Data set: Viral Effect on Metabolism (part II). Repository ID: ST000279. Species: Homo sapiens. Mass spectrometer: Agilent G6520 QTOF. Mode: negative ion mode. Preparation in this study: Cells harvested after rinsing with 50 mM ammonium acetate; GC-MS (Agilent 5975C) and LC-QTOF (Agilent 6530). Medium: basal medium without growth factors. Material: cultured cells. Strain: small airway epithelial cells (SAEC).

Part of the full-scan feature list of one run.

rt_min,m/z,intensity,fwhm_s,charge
24.98,254.906,2.1e3,133,-
24.98,448.986,1.2e3,86,-
24.98,271.077,1.2e3,10,-
25.00,609.346,1.4e3,15,1
25.00,500.839,1.1e3,63,-
25.02,456.831,1.9e3,215,-
25.02,196.910,1.4e3,11,-
25.03,518.848,1.7e3,210,-
25.03,114.926,1.3e3,202,-
25.03,450.312,1.0e3,36,-
25.05,473.279,1.3e3,14,-
25.05,263.041,1.3e3,9,-
25.07,439.875,1.3e3,128,-
25.07,195.038,1.1e3,9,-
25.08,395.867,2.0e3,229,-
25.08,195.034,1.2e3,15,-
25.13,288.911,2.1e3,105,-
25.13,476.839,1.4e3,103,-
25.18,473.273,1.2e3,12,-
25.20,294.889,2.4e3,156,-
25.20,176.981,1.0e3,12,-
25.22,196.906,1.6e3,22,-
25.23,260.919,1.6e3,229,-
25.23,448.266,1.1e3,56,-
25.23,253.216,1.0e3,47,-
25.27,412.823,1.7e3,208,-
25.27,198.955,1.6e3,15,-
25.27,380.902,1.4e3,54,-
25.28,94.981,1.1e3,91,-
25.28,605.997,1.1e3,116,-
25.30,270.881,2.0e3,209,-
25.32,216.918,1.0e3,26,-
25.33,430.834,1.2e3,178,-
25.35,196.904,1.4e3,15,-
25.38,255.024,1.4e3,50,-
25.38,291.100,1.1e3,30,-
25.38,204.913,1.1e3,34,-
25.45,608.383,1.0e3,44,-
25.47,345.014,1.6e3,65,-
25.48,473.282,1.5e3,22,-
25.52,297.029,1.2e3,43,-
25.53,274.881,2.8e3,175,-
25.53,196.908,1.3e3,10,-
25.53,276.223,1.2e3,49,-
25.55,435.289,1.6e3,18,-
25.57,609.351,1.3e3,35,-
25.57,325.022,1.3e3,52,-
25.58,354.855,1.1e3,33,-
25.60,155.060,1.3e3,20,-
25.60,176.978,1.2e3,18,-
25.60,353.859,1.1e3,28,-
25.60,198.954,1.0e3,9,-
25.63,254.904,1.6e3,9,-
25.63,116.998,1.3e3,31,-
25.67,196.904,1.7e3,17,-
25.70,473.279,1.4e3,27,-
25.73,330.997,1.8e3,90,1
25.75,370.867,2.8e3,173,-
25.77,263.038,1.3e3,11,-
25.78,293.891,2.6e3,192,-
25.78,270.934,1.2e3,73,-
25.80,214.914,2.6e3,189,-
25.80,325.024,1.3e3,18,-
25.80,518.851,1.2e3,13,-
25.82,132.997,1.5e3,104,-
25.82,191.020,1.0e3,63,-
25.83,196.907,1.5e3,19,-
25.87,254.022,1.2e3,98,-
25.88,249.024,2.6e3,105,-
25.90,534.807,2.0e3,191,-
25.90,255.024,1.5e3,42,-
25.93,134.972,1.9e3,391,-
25.93,121.130,1.3e3,115,-
25.93,116.999,1.3e3,22,-
25.93,473.274,1.1e3,19,-
25.93,448.264,1.1e3,27,-
25.95,271.078,1.3e3,6,-
26.00,476.331,1.2e3,5,-
26.00,354.854,1.2e3,45,-
26.02,260.919,1.5e3,53,-
26.03,609.350,1.3e3,23,-
26.03,415.874,1.1e3,40,-
26.05,263.039,1.4e3,13,-
26.05,155.060,1.3e3,27,-
26.05,176.977,1.1e3,20,-
26.08,174.059,2.4e3,239,-
26.08,908.053,1.1e3,261,-
26.08,216.920,1.0e3,52,-
26.10,1030.013,2.0e3,1075,-
26.10,706.995,1.0e3,50,-
26.12,288.910,2.0e3,50,-
26.13,352.857,2.7e3,218,-
26.13,609.352,1.2e3,6,-
26.15,257.924,2.7e3,256,-
26.15,263.036,1.5e3,4,-
26.15,473.282,1.3e3,15,-
26.15,254.954,1.0e3,25,-
26.15,578.817,1.0e3,18,-
26.18,380.902,1.4e3,31,-
26.20,294.890,2.4e3,77,-
26.20,249.027,2.4e3,13,-
26.23,214.913,2.3e3,37,-
26.23,198.956,1.3e3,51,-
26.23,354.858,1.0e3,9,-
26.25,248.972,1.7e3,55,-
26.25,984.000,1.4e3,28,-
26.27,176.930,2.5e3,92,-
26.27,473.275,1.2e3,11,-
26.27,605.998,1.0e3,133,-
26.28,259.921,2.2e3,301,-
26.28,311.901,1.4e3,86,-
26.28,263.040,1.3e3,21,-
26.28,167.023,1.2e3,8,-
26.28,430.833,1.2e3,37,-
26.28,275.877,1.1e3,6,-
26.28,235.181,1.0e3,66,-
26.30,473.843,1.1e3,64,-
26.35,176.980,1.2e3,24,-
26.40,297.027,1.3e3,28,-
26.40,318.885,1.2e3,14,-
26.42,364.890,1.3e3,20,-
26.42,341.024,1.1e3,11,-
26.45,209.069,2.6e3,205,-
26.45,196.904,1.7e3,34,-
26.45,312.901,1.2e3,16,-
26.45,390.964,1.1e3,110,-
26.47,380.905,1.3e3,17,-
26.48,318.889,1.4e3,7,-
26.50,565.318,1.3e3,5,-
26.52,365.235,1.2e3,7,-
26.53,499.273,1.0e3,17,-
26.55,781.472,1.3e3,53,-
26.55,625.384,1.0e3,21,-
26.57,137.937,1.9e3,187,-
26.57,195.033,1.4e3,88,-
26.58,249.029,2.4e3,8,-
26.58,783.442,1.1e3,70,1
26.58,949.525,1.1e3,11,-
26.60,312.987,3.0e3,384,-
26.60,116.998,1.5e3,36,-
26.60,929.547,1.1e3,18,-
26.60,783.437,1.0e3,16,1
26.62,257.926,2.4e3,19,-
26.62,339.033,1.8e3,14,-
26.62,327.015,1.5e3,31,-
26.63,345.013,2.0e3,85,-
26.63,315.246,1.3e3,10,-
26.63,225.073,1.0e3,13,-
26.65,511.290,1.2e3,11,-
26.65,375.180,1.1e3,15,-
26.67,235.111,1.4e3,16,-
26.68,477.322,1.6e3,5,-
26.68,361.190,1.0e3,26,-
26.72,571.243,1.2e3,41,-
26.73,210.916,2.9e3,29,-
26.73,419.270,2.0e3,17,-
26.73,485.272,1.1e3,9,-
26.73,263.043,1.1e3,8,-
26.75,773.468,1.5e3,43,-
26.75,515.272,1.3e3,7,-
26.75,286.100,1.2e3,24,-
26.75,341.029,1.2e3,20,-
26.77,423.276,2.8e3,46,1
26.77,417.270,2.1e3,58,-
26.78,255.022,1.4e3,28,-
26.78,593.335,1.3e3,13,-
26.78,313.237,1.2e3,21,-
26.80,286.048,2.0e3,102,-
26.80,418.253,1.9e3,104,-
26.80,474.283,1.8e3,8,-
26.80,307.013,1.6e3,58,-
26.80,538.329,1.5e3,34,-
26.80,601.349,1.5e3,25,-
26.80,627.365,1.4e3,16,-
26.82,625.394,1.8e3,55,-
26.82,415.280,1.7e3,17,-
26.82,564.346,1.6e3,61,-
26.82,287.222,1.6e3,33,-
26.82,757.427,1.5e3,60,-
26.82,650.420,1.4e3,49,-
26.82,478.315,1.3e3,23,-
26.82,538.323,1.2e3,16,-
26.82,438.964,1.2e3,10,-
26.82,491.290,1.1e3,30,-
26.83,365.230,3.1e3,48,-
26.83,391.250,2.9e3,44,-
26.83,304.170,2.4e3,75,-
26.83,192.070,2.3e3,184,-
26.83,755.457,2.2e3,100,-
26.83,236.178,1.6e3,13,-
26.83,451.308,1.5e3,46,-
26.83,513.288,1.5e3,46,-
26.83,495.288,1.3e3,19,-
26.83,263.101,1.2e3,11,-
26.83,291.214,1.1e3,39,-
26.83,699.424,1.1e3,8,-
26.85,489.288,2.8e3,19,-
26.85,592.333,2.3e3,59,-
26.85,457.289,1.6e3,51,-
26.85,1088.311,1.5e3,6,-
26.85,492.327,1.3e3,11,-
26.85,517.292,1.3e3,6,-
26.85,626.387,1.3e3,9,-
26.85,699.431,1.1e3,25,-
26.87,1088.624,1.9e3,9,-
26.87,261.128,1.8e3,84,-
26.87,474.275,1.8e3,13,-
26.87,663.346,1.6e3,22,-
26.87,775.432,1.6e3,42,-
26.87,1088.415,1.4e3,14,-
26.87,495.283,1.2e3,25,-
26.87,1088.509,1.2e3,12,-
26.88,583.342,3.0e3,52,-
26.88,1120.025,2.6e3,13,-
26.88,347.212,2.5e3,56,-
26.88,1120.249,2.3e3,12,-
26.88,499.282,2.1e3,39,-
26.88,460.307,1.9e3,39,-
26.88,301.235,1.8e3,33,-
26.88,566.315,1.6e3,56,-
26.88,420.261,1.6e3,23,-
26.88,446.275,1.5e3,41,-
26.88,436.281,1.4e3,42,-
26.88,431.271,1.3e3,5,-
26.88,321.197,1.3e3,31,-
26.88,389.263,1.2e3,10,-
26.88,217.102,1.1e3,50,-
26.88,652.384,1.1e3,28,-
26.90,1120.138,2.8e3,13,-
26.90,432.264,2.7e3,169,-
26.90,497.284,2.4e3,16,-
26.90,624.404,2.2e3,52,-
26.90,517.284,1.5e3,17,-
26.90,485.263,1.4e3,22,-
26.90,637.355,1.3e3,46,-
26.90,1008.022,1.2e3,7,-
26.90,470.259,1.0e3,8,-
26.90,567.304,1.0e3,29,-
26.90,168.968,1.0e3,11,-
26.92,253.069,3.2e3,72,-
26.92,364.238,2.9e3,51,-
26.92,477.327,2.3e3,35,-
26.92,1120.349,2.0e3,12,-
26.92,1120.465,1.7e3,10,-
26.92,406.248,1.6e3,50,-
26.92,232.179,1.5e3,37,-
26.92,263.039,1.3e3,9,-
26.92,253.215,1.3e3,11,-
26.92,471.272,1.2e3,19,-
26.92,488.963,1.0e3,17,-
26.93,430.973,3.2e3,9,-
26.93,448.269,2.7e3,100,-
26.93,1119.913,2.0e3,12,-
26.93,199.170,1.6e3,83,-
26.93,617.362,1.6e3,36,-
26.93,563.356,1.5e3,33,-
26.93,603.347,1.3e3,45,-
26.93,492.319,1.2e3,16,-
26.93,514.297,1.2e3,26,-
26.93,756.458,1.2e3,76,-
26.93,465.282,1.1e3,5,-
26.93,636.365,1.1e3,21,-
26.93,533.266,1.1e3,10,-
26.93,501.269,1.0e3,12,-
26.93,299.214,1.0e3,11,-
26.93,623.352,1.0e3,61,-
26.93,589.361,1.0e3,47,-
26.95,475.301,2.5e3,90,-
26.95,494.969,2.3e3,12,-
26.95,480.970,2.3e3,9,-
26.95,635.362,1.6e3,56,-
26.95,369.102,1.5e3,37,-
26.95,621.355,1.5e3,58,-
26.95,392.242,1.4e3,52,-
26.95,511.292,1.3e3,13,-
26.95,627.364,1.2e3,34,-
26.95,429.264,1.1e3,28,-
26.95,516.304,1.0e3,13,-
26.97,594.962,3.2e3,10,-
26.97,544.965,3.2e3,10,-
26.97,419.276,2.4e3,16,-
26.97,489.292,2.2e3,24,-
26.97,490.304,2.0e3,42,-
26.97,584.333,1.6e3,43,-
26.97,278.154,1.4e3,56,-
26.97,580.964,1.2e3,16,-
26.98,644.958,2.9e3,11,-
26.98,530.966,1.9e3,10,-
26.98,263.105,1.4e3,34,-
26.98,286.099,1.3e3,21,-
26.98,503.287,1.2e3,17,-
26.98,647.348,1.1e3,11,-
27.00,565.324,2.6e3,50,-
27.00,415.279,1.7e3,16,-
27.00,253.217,1.7e3,38,-
27.00,500.658,1.7e3,11,-
27.00,515.276,1.4e3,7,-
27.00,537.334,1.2e3,40,-
27.02,487.284,2.5e3,27,-
27.02,474.281,1.5e3,25,-
27.02,401.283,1.4e3,4,-
27.02,297.202,1.4e3,12,-
27.02,665.334,1.2e3,43,-
27.03,437.267,1.6e3,10,-
27.03,404.233,1.6e3,79,-
27.03,236.177,1.6e3,10,-
27.03,663.351,1.2e3,28,-
27.03,513.281,1.1e3,8,-
27.03,441.280,1.0e3,16,-
27.05,205.054,2.2e3,195,-
27.05,344.997,2.2e3,36,-
27.05,262.076,2.2e3,48,-
27.05,297.154,2.0e3,11,-
27.05,241.217,1.8e3,74,-
27.05,462.297,1.7e3,15,-
27.05,350.110,1.3e3,40,-
27.05,517.291,1.2e3,6,-
27.05,593.340,1.1e3,49,-
27.07,196.995,3.1e3,124,-
27.07,254.023,2.0e3,91,-
27.07,311.171,1.7e3,20,-
27.07,464.289,1.3e3,20,-
27.07,211.068,1.1e3,4,-
27.07,325.186,1.1e3,49,-
27.08,291.102,1.9e3,47,-
27.08,307.010,1.8e3,9,-
27.08,287.046,1.4e3,54,-
27.08,515.286,1.3e3,10,-
27.08,269.245,1.3e3,9,-
27.10,321.206,1.8e3,4,-
27.10,334.144,1.5e3,88,-
27.10,445.283,1.3e3,10,-
27.12,470.257,1.4e3,27,-
27.12,548.288,1.1e3,25,-
27.13,414.253,2.5e3,141,-
27.13,487.283,2.2e3,28,-
27.13,211.065,1.6e3,9,-
27.13,235.110,1.2e3,25,-
27.13,237.092,1.1e3,32,-
27.13,269.248,1.0e3,24,-
27.15,210.920,1.9e3,6,-
27.15,255.026,1.7e3,31,-
27.15,341.026,1.1e3,25,-
27.15,210.974,1.0e3,7,-
27.17,255.023,1.5e3,37,-
27.18,351.094,2.6e3,193,-
27.18,431.264,1.0e3,7,-
27.18,388.132,1.0e3,11,-
27.18,491.282,1.0e3,6,-
27.20,457.283,1.4e3,25,-
27.22,220.065,2.0e3,197,-
27.22,365.109,1.9e3,190,-
27.22,236.175,1.4e3,19,-
27.22,117.000,1.3e3,43,-
27.22,564.339,1.2e3,10,-
27.22,248.050,1.1e3,19,-
27.23,460.302,1.5e3,15,-
27.23,361.190,1.4e3,138,-
27.23,183.007,1.1e3,54,-
27.27,195.036,1.8e3,69,-
27.27,178.984,1.3e3,99,-
27.27,517.284,1.2e3,6,-
27.27,145.033,1.1e3,45,-
27.28,345.088,2.0e3,174,-
27.28,474.286,1.6e3,13,-
27.28,232.181,1.0e3,15,-
27.30,293.174,1.3e3,9,-
27.30,501.669,1.1e3,6,-
27.30,415.275,1.1e3,11,-
27.32,261.058,1.2e3,41,-
27.32,171.104,1.1e3,17,-
27.33,446.274,1.4e3,36,-
27.33,214.914,1.1e3,20,-
27.33,194.979,1.1e3,14,-
27.35,610.346,1.2e3,10,-
27.37,307.010,2.0e3,10,-
27.37,225.072,1.3e3,8,-
27.37,130.992,1.2e3,7,-
27.38,489.296,1.8e3,39,-
27.38,383.120,1.4e3,100,-
27.38,445.285,1.4e3,8,-
27.38,470.253,1.2e3,26,-
27.38,377.189,1.1e3,35,-
27.40,291.106,1.5e3,9,-
27.40,313.988,1.1e3,32,-
27.43,489.288,1.6e3,13,-
27.43,423.273,1.2e3,21,-
27.43,326.025,1.0e3,16,-
27.45,191.020,2.1e3,39,-
27.45,248.054,1.0e3,7,-
27.47,263.042,1.8e3,36,-
27.47,388.133,1.3e3,30,-
27.47,419.260,1.2e3,7,-
27.50,365.230,1.6e3,9,-
27.50,248.051,1.4e3,41,-
27.52,157.031,1.0e3,119,-
27.53,210.921,1.6e3,18,-
27.53,236.174,1.1e3,19,-
27.53,430.246,1.0e3,15,-
27.55,514.673,1.3e3,29,-
